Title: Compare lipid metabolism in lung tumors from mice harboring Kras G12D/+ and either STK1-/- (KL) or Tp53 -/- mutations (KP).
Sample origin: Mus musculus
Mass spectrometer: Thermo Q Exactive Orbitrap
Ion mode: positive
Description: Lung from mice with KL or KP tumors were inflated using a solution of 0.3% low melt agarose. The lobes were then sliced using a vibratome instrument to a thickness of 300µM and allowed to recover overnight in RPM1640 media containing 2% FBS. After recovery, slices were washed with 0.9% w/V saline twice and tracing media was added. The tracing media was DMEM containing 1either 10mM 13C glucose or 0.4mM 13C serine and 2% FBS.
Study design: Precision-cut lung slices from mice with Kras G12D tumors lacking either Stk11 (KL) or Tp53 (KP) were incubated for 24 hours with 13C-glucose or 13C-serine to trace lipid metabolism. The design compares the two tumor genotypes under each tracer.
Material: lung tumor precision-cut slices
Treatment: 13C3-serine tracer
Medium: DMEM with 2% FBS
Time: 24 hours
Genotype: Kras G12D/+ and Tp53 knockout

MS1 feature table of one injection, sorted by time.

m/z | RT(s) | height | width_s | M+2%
977.756 | 1005 | 2.4e6 | 16 | 29
784.644 | 1005 | 1.7e6 | 9 | -
696.650 | 1005 | 1.2e6 | 13 | -
920.718 | 1006 | 1.1e6 | 7 | -
914.778 | 1006 | 6.3e5 | 16 | -
712.602 | 1007 | 1.4e6 | 30 | -
981.769 | 1007 | 1.2e6 | 17 | -
661.613 | 1007 | 8.5e5 | 16 | -
639.590 | 1007 | 8.0e5 | 13 | -
724.717 | 1007 | 6.6e5 | 6 | -
883.728 | 1007 | 1.2e6 | 11 | -
864.765 | 1008 | 8.7e5 | 19 | -
638.587 | 1008 | 1.2e6 | 12 | -
980.766 | 1009 | 1.8e6 | 15 | -
886.677 | 1009 | 8.9e5 | 11 | -
848.750 | 1009 | 6.9e5 | 6 | -
1011.794 | 1010 | 1.1e6 | 13 | -
628.538 | 1010 | 9.5e5 | 10 | -
824.713 | 1010 | 7.9e5 | 7 | -
1498.056 | 1011 | 3.2e6 | 11 | -
865.698 | 1011 | 2.1e6 | 12 | -
1502.009 | 1011 | 1.6e6 | 9 | 53
885.672 | 1011 | 1.4e6 | 12 | -
935.710 | 1011 | 7.4e5 | 7 | -
882.724 | 1012 | 5.1e6 | 12 | -
857.742 | 1012 | 4.0e6 | 26 | -
1480.027 | 1012 | 2.7e6 | 12 | 51
957.799 | 1012 | 1.8e6 | 14 | -
930.790 | 1012 | 1.3e6 | 13 | -
660.614 | 1012 | 9.5e5 | 23 | -
627.534 | 1012 | 2.6e6 | 10 | -
916.685 | 1012 | 1.4e6 | 22 | -
936.776 | 1012 | 8.9e5 | 20 | -
889.769 | 1012 | 6.8e5 | 7 | -
1023.739 | 1012 | 6.3e5 | 11 | -
815.700 | 1013 | 3.9e6 | 2 | -
813.684 | 1013 | 3.8e6 | 2 | -
1497.053 | 1013 | 3.3e6 | 10 | -
703.574 | 1013 | 1.9e6 | 2 | -
718.574 | 1013 | 1.4e6 | 3 | -
